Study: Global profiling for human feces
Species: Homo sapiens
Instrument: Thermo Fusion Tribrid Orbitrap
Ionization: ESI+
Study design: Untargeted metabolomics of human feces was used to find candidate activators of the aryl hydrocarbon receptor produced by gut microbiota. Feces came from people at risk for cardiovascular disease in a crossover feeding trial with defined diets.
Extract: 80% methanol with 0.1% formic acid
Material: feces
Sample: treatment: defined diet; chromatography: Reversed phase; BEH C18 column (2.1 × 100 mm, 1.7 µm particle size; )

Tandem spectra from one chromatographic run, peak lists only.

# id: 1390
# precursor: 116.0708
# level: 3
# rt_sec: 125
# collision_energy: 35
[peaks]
51.971   1000
105.362   905
62.279   797
71.227   765

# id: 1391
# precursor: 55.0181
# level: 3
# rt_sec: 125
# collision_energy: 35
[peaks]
54.621   1000
55.216   940

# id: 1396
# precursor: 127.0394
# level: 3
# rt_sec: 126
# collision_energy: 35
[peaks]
127.039   1000
53.039   114
109.029   89
55.018   32
66.569   23
84.821   21
51.993   19
108.556   19
110.346   19
63.034   19

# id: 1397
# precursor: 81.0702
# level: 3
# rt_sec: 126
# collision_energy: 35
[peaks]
53.039   1000
79.055   715
81.070   595

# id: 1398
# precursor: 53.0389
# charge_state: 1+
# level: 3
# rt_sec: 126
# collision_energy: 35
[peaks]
51.023   1000
53.039   958

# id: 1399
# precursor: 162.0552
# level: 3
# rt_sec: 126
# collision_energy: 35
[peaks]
162.056   1000
116.050   364
144.045   263
148.174   229
134.061   166
64.875   136
120.425   125

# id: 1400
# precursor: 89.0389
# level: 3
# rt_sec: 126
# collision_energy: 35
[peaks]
89.039   1000
63.023   777

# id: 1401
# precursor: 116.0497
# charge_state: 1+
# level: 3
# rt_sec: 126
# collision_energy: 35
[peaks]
89.039   1000
116.050   623
63.023   95
65.038   38
74.006   34
90.035   30
88.297   23

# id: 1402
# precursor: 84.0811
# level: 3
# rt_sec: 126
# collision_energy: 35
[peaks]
84.081   1000
56.050   418
82.065   68
55.055   51
67.054   38
69.058   26

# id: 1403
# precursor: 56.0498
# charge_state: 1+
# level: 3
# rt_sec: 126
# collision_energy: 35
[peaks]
53.351   1000
52.083   984
52.768   912
56.049   867
53.027   777
51.245   769
51.037   646

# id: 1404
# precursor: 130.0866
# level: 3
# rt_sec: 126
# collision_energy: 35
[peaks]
94.617   1000
66.224   901
75.797   832
114.725   815
95.975   801
120.553   795
68.694   757
112.494   755
56.201   753
67.106   751
112.685   747
60.232   742
110.881   739
67.872   720
111.643   717
62.564   695
55.991   694
64.093   675
83.109   667
126.418   664
56.764   664
78.999   660

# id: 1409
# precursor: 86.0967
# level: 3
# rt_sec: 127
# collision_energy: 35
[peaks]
65.131   1000
70.969   838
76.037   828
67.872   814
81.439   800
62.328   786
79.365   764
51.997   740
75.297   730
68.042   716
57.845   715
56.205   713
64.397   703
57.473   700
60.475   686
68.016   682
70.886   649

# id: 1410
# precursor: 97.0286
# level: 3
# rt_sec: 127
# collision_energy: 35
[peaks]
95.362   1000
52.832   982

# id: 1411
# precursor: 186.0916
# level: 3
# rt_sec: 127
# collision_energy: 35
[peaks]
178.270   1000
148.191   753
148.166   733
167.559   673
186.093   593

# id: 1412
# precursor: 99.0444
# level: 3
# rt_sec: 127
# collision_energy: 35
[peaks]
83.744   1000
50.238   927

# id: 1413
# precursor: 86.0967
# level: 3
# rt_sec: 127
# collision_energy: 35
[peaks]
86.097   1000
70.858   193
51.701   179
75.377   172
56.365   171

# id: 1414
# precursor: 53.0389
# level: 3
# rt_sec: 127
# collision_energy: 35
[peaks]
50.217   1000
51.039   822

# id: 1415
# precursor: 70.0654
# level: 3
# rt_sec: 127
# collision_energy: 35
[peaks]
50.889   1000
51.797   786
55.612   736
64.166   713
58.730   688
58.354   679
57.417   667
54.977   664
56.962   635
53.283   598
59.400   590

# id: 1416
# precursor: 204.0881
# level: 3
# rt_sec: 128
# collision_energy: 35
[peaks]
178.286   1000
70.065   912
204.089   764
148.175   510
135.032   458
153.041   279
62.195   266
105.846   240

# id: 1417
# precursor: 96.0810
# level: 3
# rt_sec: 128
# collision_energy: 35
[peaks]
96.081   1000
63.555   798
68.050   751
76.266   747
51.518   743
89.065   731
75.820   725
62.335   710
53.985   701
69.689   699
76.332   698
53.445   690
77.717   683
84.646   680
72.699   677
54.157   661
51.489   660
66.494   628
89.845   619
55.020   586

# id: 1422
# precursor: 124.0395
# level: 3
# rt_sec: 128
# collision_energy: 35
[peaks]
124.040   1000
80.050   497
78.034   276
96.044   112

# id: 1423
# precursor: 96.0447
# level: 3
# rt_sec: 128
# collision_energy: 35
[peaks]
96.045   1000
78.034   177
68.050   107
79.829   33
61.756   30
88.211   30
65.984   27

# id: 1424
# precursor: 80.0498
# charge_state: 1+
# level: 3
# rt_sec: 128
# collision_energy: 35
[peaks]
80.050   1000
53.039   170
59.636   18
53.526   16
51.879   15
68.130   15

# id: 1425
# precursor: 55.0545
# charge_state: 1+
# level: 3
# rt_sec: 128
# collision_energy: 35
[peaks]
52.056   1000
50.909   944
53.402   868
50.519   847
52.167   792

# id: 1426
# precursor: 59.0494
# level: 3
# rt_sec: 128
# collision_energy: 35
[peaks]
51.385   1000
53.252   960
54.907   909
54.512   898
56.827   898

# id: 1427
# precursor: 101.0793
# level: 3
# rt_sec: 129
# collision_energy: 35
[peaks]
97.565   1000
62.947   968
65.857   956
63.355   933

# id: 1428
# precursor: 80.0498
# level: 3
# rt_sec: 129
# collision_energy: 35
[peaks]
80.050   1000
53.039   172
50.581   22
55.592   21

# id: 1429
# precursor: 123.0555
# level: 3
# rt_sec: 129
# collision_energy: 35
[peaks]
123.056   1000
80.050   833
78.034   241
96.044   215
77.490   135
101.093   127

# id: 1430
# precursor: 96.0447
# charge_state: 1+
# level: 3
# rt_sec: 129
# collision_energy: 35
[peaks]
96.045   1000
78.034   327
58.413   127
55.628   123

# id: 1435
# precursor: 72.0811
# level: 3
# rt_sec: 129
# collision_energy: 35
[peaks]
72.081   1000
70.065   168
57.058   157
56.050   104
55.054   79
64.331   18

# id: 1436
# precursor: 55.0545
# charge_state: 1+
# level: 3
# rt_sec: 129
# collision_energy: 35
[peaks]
53.322   1000

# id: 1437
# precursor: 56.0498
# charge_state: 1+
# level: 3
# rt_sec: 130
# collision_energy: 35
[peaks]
56.050   1000
52.701   180
52.171   162

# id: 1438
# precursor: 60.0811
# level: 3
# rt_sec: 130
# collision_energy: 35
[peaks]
60.081   1000
55.028   253
58.267   235

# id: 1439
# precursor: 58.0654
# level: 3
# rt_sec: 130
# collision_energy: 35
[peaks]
58.066   1000
55.318   353
51.801   330
54.393   304
54.141   289

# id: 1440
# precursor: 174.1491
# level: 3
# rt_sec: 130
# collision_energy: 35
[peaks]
148.184   1000

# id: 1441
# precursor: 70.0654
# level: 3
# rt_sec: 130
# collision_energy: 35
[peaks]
70.065   1000
63.045   121
53.989   103

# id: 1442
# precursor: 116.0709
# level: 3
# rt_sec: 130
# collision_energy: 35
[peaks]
70.065   1000
62.070   78
97.668   76
70.580   72
107.464   70
56.031   69
103.303   66
75.082   65
59.015   65
93.262   65
79.813   64
56.763   64
112.474   63
97.368   63
86.928   62
50.533   62
50.684   62
84.353   62
64.694   61
52.992   61
94.473   61
73.826   60

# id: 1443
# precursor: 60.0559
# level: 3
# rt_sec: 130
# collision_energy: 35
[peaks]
60.404   1000

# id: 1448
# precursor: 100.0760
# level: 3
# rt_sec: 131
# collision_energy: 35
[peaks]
100.076   1000
56.050   456
55.055   88
82.066   54
57.071   38
50.510   32

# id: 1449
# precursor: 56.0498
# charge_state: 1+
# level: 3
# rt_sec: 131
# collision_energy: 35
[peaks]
56.050   1000
50.173   126
50.564   114
51.859   114
51.314   114
54.137   106
51.209   104
51.116   96

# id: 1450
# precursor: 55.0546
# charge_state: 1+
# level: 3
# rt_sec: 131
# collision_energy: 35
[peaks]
50.336   1000

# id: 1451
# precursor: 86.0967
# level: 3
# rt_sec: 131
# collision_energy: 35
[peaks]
86.097   1000
70.724   845

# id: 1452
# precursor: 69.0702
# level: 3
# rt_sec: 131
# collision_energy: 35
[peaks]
59.253   1000
55.440   752
52.184   736
67.227   723
60.636   694
59.635   688
56.289   666
52.816   664
56.967   653
59.247   653
56.297   644
64.781   641
54.093   640
50.166   628
63.457   616
55.076   614
65.016   609
54.744   598
62.092   595
60.044   592

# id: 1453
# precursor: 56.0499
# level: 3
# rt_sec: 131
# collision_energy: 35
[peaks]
53.742   1000

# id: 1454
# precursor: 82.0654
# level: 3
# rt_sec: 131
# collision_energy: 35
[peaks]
55.055   1000
82.065   455
67.042   414
50.928   259

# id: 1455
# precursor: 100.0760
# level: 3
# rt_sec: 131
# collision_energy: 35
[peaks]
100.076   1000
56.050   427
54.107   262

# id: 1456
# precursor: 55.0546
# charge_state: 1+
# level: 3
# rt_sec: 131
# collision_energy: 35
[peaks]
50.853   1000

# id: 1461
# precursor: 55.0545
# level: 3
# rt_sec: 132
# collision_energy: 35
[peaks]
53.300   1000
52.726   958
50.506   899

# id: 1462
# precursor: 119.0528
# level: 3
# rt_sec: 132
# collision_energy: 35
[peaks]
55.055   1000
119.052   542

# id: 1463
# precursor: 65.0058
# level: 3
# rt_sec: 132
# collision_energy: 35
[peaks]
55.548   1000
60.707   877
54.336   861
56.727   754
61.702   644

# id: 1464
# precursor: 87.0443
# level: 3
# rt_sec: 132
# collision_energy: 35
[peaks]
84.547   1000
73.308   990
56.003   942
59.040   931
50.819   925
70.989   869
85.429   868
68.585   858
61.310   842
60.493   841
66.168   830
82.432   828
79.351   821
57.917   787
51.028   754
70.872   736
81.157   723

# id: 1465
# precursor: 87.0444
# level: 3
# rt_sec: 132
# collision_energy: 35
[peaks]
78.136   1000
71.053   998
65.556   994
83.744   932
69.118   916
58.212   909
80.677   907
65.117   883
57.088   866
73.527   845
65.707   815
66.368   794
67.973   759

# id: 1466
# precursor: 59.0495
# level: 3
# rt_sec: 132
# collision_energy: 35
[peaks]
52.243   1000
52.330   994

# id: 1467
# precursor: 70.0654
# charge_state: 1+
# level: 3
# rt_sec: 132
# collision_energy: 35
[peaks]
70.065   1000
56.220   587

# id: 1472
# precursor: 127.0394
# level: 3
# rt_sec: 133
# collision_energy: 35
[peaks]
127.039   1000
53.039   106
109.029   96
55.018   25
62.153   18

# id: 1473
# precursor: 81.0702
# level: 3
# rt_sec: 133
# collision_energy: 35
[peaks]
53.039   1000
79.055   873
81.070   728

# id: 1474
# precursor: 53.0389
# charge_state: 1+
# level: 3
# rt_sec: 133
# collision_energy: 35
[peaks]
51.023   1000
53.039   374

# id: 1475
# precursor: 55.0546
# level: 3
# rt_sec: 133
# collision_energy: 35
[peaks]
53.014   1000
55.054   825

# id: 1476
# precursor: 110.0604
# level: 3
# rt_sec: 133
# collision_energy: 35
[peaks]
110.060   1000
82.065   114
67.042   32
55.055   27
80.049   19
69.034   13
92.050   12
65.039   12

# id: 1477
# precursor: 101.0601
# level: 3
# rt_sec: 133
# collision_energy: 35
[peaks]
55.054   1000
59.050   180

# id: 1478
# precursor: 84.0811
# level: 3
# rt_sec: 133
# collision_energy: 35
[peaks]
84.081   1000
56.050   363
82.065   90
55.055   69
67.055   24

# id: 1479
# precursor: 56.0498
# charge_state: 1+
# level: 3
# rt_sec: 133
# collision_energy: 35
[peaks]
54.219   1000
51.577   849

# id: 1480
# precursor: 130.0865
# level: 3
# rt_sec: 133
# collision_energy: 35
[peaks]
105.622   1000
81.038   924
